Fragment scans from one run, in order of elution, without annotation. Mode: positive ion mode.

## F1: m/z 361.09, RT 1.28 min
64.0922:8 167.0699:8 207.0292:4 237.0541:11 255.0650:11 265.0493:22 279.0289:3 281.0444:8 282.0508:6 283.0598:40 284.0638:4 293.0445:11 296.0318:4 303.1057:4 311.0548:100 312.0598:17 328.0580:4 343.0813:53 344.0850:7

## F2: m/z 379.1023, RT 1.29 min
139.0390:6 153.0183:6 154.0626:58 163.9404:4 167.0342:9 167.0703:100 207.0284:5 237.0549:5 255.0659:7 265.0495:22 282.0499:6 283.0599:39 293.0433:7 303.0509:6 311.0542:73 312.0579:7 331.0793:7 343.0810:22

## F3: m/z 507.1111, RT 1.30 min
177.0156:8 192.0036:6 192.0391:100 193.0464:17 337.0526:5 476.0919:5 507.1111:24

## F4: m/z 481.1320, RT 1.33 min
81.0338:11 109.0286:4 153.0182:9 185.0415:6 235.0236:7 317.0840:100 318.0883:10 337.0189:7

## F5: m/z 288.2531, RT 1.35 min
62.0607:14 69.0704:7 85.0652:5 102.0916:100 123.1170:5 128.1069:3 184.1694:4 202.1801:23 288.2529:42

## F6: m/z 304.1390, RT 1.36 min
60.0451:7 69.0342:9 69.0705:20 71.0861:11 81.0338:5 85.0289:69 86.0240:5 97.0288:45 97.0650:5 103.0392:7 109.0287:11 114.0914:16 127.0391:11 138.0911:4 142.0863:100 143.0896:5 156.1021:4 184.0968:85 185.1001:4 208.0969:18 250.1076:9

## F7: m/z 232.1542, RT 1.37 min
55.0549:5 69.0704:4 96.0811:4 101.0599:6 114.0915:100 115.0756:4 115.0947:5 132.1019:19 214.1435:25

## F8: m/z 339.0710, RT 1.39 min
147.0439:5 163.0388:29 177.0185:4 177.0538:4 203.0337:100 204.0373:8 205.0493:5 215.0336:4 231.0287:12 261.0392:4 279.0501:4

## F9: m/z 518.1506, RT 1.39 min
85.0288:28 97.0287:8 127.0390:5 145.0489:4 163.0388:15 177.0182:8 203.0336:100 204.0361:9 205.0497:5 215.0334:10 231.0285:18 233.0439:15 261.0396:9 279.0499:20 291.0492:8

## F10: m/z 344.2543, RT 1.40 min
89.0601:4 96.0811:5 114.0915:100 115.0947:4 131.1179:19 214.1437:4 227.1752:37 228.1592:12 244.2018:13 326.2437:17 327.2257:13

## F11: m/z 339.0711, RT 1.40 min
147.0440:4 163.0389:27 164.0422:5 203.0338:100 204.0372:22 205.0517:4 231.0289:11 232.0321:3 261.0392:4 279.0496:4

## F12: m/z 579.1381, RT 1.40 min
63.9982:6 79.0217:100 163.0393:4 203.0336:26 261.0392:3 279.0502:3 360.9636:27 375.9864:11 376.9932:3

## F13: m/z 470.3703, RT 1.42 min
69.0702:3 96.0811:20 113.1075:8 114.0915:100 115.0946:5 131.1179:20 209.1648:48 210.1487:4 210.1686:4 226.1913:21 227.1752:87 228.1594:14 228.1792:6 244.2017:50 245.2056:4 322.2485:37 323.2560:4 339.2752:14 340.2588:40 341.2666:5 357.2859:52 358.2897:9 435.3321:6 452.3594:21 453.3438:27 454.3453:5 470.3702:54

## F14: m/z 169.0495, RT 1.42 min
61.0113:7 79.0217:6 81.0340:6 90.9481:3 109.0287:29 126.0312:17 127.0388:3 134.9198:13 141.0546:100 142.0580:5 150.9506:5 151.0390:8 152.9301:4 154.0261:4 155.0337:8 169.0495:58

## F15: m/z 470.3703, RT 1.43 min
69.0702:4 96.0811:21 113.1076:8 114.0915:100 115.0949:8 131.1179:20 209.1647:42 210.1486:3 210.1684:8 226.1913:18 227.1752:76 228.1589:11 228.1790:15 244.2018:41 245.2052:9 322.2485:27 323.2525:10 339.2754:10 340.2583:35 341.2643:13 357.2857:44 358.2890:16 435.3338:5 436.3344:3 452.3593:16 453.3465:21 454.3468:10 470.3701:37

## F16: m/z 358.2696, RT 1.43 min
96.0811:9 114.0915:100 115.0949:4 131.1180:9 132.1019:6 209.1647:7 214.1436:3 227.1752:37 228.1592:39 229.1622:4 245.1856:18 340.2590:7 341.2421:9 358.2699:10

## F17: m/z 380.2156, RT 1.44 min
147.0439:19 259.9767:5 266.1837:100 267.1866:7 380.2155:35

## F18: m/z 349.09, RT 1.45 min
137.9878:8 285.7987:10 349.0918:100

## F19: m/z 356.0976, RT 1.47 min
103.0391:9 110.0406:4 114.0916:17 163.0388:10 168.8675:5 177.0180:6 177.0553:6 203.0335:100 205.0492:7 215.0348:5 231.0287:18 233.0448:7 261.0381:6 279.0499:7

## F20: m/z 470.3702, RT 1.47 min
96.0810:20 113.1078:4 114.0915:100 131.1178:20 153.0181:7 209.1644:44 210.1675:3 226.1911:24 227.1753:91 228.1595:16 228.1791:6 244.2019:47 267.9853:18 294.9721:3 322.2483:32 339.2744:11 340.2586:44 357.2857:55 358.2878:9 435.3316:7 452.3583:18 453.3425:27 470.3701:56

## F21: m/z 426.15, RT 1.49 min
77.9559:3 155.9550:3 161.0588:4 293.0992:28 300.0996:3 396.1263:3 426.1437:100

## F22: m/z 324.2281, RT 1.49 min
98.0604:12 110.0603:10 114.0915:52 131.1178:17 152.1069:100 153.1104:5 163.0389:5 166.1224:12 176.1068:41 193.1335:10 194.1175:94 195.1210:7 246.9375:4

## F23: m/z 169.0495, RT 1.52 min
61.0113:5 65.0392:4 79.0218:3 81.0340:5 93.0339:9 109.0286:29 111.0443:19 114.0915:9 125.0598:7 126.0312:18 134.9197:7 141.0545:100 142.0577:7 151.0393:4 152.9307:3 154.0259:4 155.0336:5 169.0494:42

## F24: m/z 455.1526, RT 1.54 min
141.0522:7 169.0470:8 177.0159:5 192.0391:100 193.0461:14 285.0944:27 397.1075:13 424.1341:14 425.1404:8 455.1522:81

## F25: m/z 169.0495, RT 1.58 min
81.0339:5 109.0286:30 111.0443:3 126.0312:18 134.9197:3 141.0545:100 142.0579:5 154.0259:3 155.0337:3 169.0494:38

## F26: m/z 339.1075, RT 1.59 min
69.0341:5 81.0340:18 85.0289:7 109.0287:8 145.0284:42 177.0546:100 178.0580:7

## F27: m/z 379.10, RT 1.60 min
57.9463:3 64.0455:45 71.9645:3 147.0441:5 199.0736:4 222.8346:3 258.0960:3 266.1848:5 379.0998:100

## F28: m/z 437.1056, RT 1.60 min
64.0572:23 64.0610:3 75.0093:1 145.0280:2 149.0230:4 153.0174:3 157.8952:2 305.0635:3 336.9940:2 407.2607:10 437.1026:100

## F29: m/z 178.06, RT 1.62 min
89.0390:8 117.0337:43 118.0370:6 134.9561:15 135.0442:4 145.0284:100 146.0317:19 149.0596:22 150.0629:3 150.9510:14 152.9666:7 178.0581:6

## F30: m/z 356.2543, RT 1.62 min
85.0652:11 96.0811:6 113.0599:8 113.1077:3 114.0915:100 115.0949:3 131.1179:11 190.1223:4 208.1331:18 227.1751:12 244.2020:5

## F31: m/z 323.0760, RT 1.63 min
107.0495:6 114.0917:6 119.0493:7 131.0495:6 133.0284:10 133.0648:13 147.0440:97 148.0474:7 149.0598:5 161.0234:17 161.0598:24 171.0437:7 179.0339:13 187.0388:17 189.0544:100 190.0579:6 199.0387:22 205.0498:6 217.0495:64 218.0527:5 223.0603:5 263.0543:9

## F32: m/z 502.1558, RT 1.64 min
85.0289:34 97.0287:10 127.0390:6 147.0439:31 149.0599:5 159.0441:5 161.0235:9 161.0596:5 177.0549:4 179.0338:8 187.0391:11 189.0544:32 199.0394:5 217.0493:100 218.0531:10 263.0549:83 264.0583:9

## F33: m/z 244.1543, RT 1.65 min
85.0652:72 113.0599:44 114.0915:100 115.0949:5 132.1019:18

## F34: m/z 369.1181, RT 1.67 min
117.0337:3 139.0389:12 145.0283:42 177.0545:100 178.0583:6

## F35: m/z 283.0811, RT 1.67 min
69.0341:5 81.0340:11 85.0288:6 95.0494:3 109.0287:5 121.0285:100 122.0319:5 139.0390:10

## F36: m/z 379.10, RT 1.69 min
201.1940:7 331.6778:9 379.1005:100

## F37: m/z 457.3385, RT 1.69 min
96.0811:10 113.1078:3 114.0915:100 115.0949:4 131.1178:14 195.1482:3 209.1647:8 226.1911:6 227.1752:42 228.1590:20 244.2019:18 309.2162:3 327.2278:8 339.2752:4 340.2588:15 357.2859:8 439.3278:14 440.3135:7

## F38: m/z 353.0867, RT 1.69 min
145.0284:4 177.0545:16 217.0494:100 218.0528:8 219.0651:4 245.0443:10 275.0549:4 293.0646:4

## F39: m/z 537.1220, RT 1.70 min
153.0182:11 177.0540:4 185.0427:17 245.0630:5 375.0684:100 376.0718:11 537.1216:98

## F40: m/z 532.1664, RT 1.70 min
85.0288:25 97.0288:6 127.0390:6 177.0545:15 191.0340:8 203.0701:3 217.0495:100 218.0529:8 219.0654:9 229.0493:8 245.0444:15 247.0601:18 275.0542:9 293.0656:15 305.0652:3

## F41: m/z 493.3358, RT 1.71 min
379.2678:46 380.2717:7 423.1553:2 493.3409:100

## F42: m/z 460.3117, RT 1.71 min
63.9094:31 87.0443:4 89.0601:100 133.0858:30

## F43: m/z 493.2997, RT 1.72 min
379.2678:100 380.2722:14

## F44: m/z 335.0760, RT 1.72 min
163.0387:5 202.0268:3 203.0704:4 217.0494:100 218.0541:4 219.0648:3 229.0500:9 231.0647:3 243.0652:4 245.0438:9 275.0547:35 293.0653:3

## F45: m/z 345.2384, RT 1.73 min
69.0702:3 96.0810:7 114.0915:100 115.0756:4 115.0947:5 132.1018:18 137.0596:5 227.1755:9 228.1592:59 229.1624:5 245.1859:14 327.2276:22 328.2296:3

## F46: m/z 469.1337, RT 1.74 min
114.0919:5 153.0181:100 154.0215:12 154.0624:15 156.1018:6 171.0289:4 217.0844:3 245.0804:4 317.0841:16 469.1326:13

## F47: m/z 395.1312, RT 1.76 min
111.8715:2 247.8430:2 302.7350:2 311.8867:2 325.7079:2 395.1307:100

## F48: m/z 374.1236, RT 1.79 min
123.0439:26 177.0544:58 189.0546:4 201.0537:7 205.0492:100 206.0527:8 217.0489:19 222.0756:11 225.8848:11 311.0904:7

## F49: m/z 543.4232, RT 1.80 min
63.9964:37 114.0914:100 226.1908:4 227.1752:18 228.1582:10 244.2015:11 339.2737:3 340.2591:5 341.2421:3 357.2840:13 470.3697:4

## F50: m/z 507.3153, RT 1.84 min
377.2063:2 379.2676:23 380.2697:3 490.2888:1 507.3152:100

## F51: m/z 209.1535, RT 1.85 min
69.0705:18 81.0704:32 83.0496:25 93.0702:34 95.0858:33 99.0808:31 107.0858:63 109.0651:14 109.1014:23 111.0804:12 121.0650:20 121.1013:44 123.0806:20 125.0961:17 131.0855:23 133.1011:35 135.0803:21 137.0960:12 149.0960:100 149.1324:36 151.1116:65 153.0909:21 163.1481:16 173.1324:21 185.9279:17 191.1426:26 203.9381:45 209.1533:46

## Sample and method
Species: Euphorbiaceae
Mass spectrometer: Q-Exactive Plus
Preparation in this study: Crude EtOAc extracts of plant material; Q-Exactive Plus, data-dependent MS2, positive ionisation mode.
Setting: New Caledonia
Extract: ethyl acetate
Method: Q-Exactive Plus, ddMS2, positive mode
Material: plant crude extract
Data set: New Caledonian Euphorbiaceae part1
Accession: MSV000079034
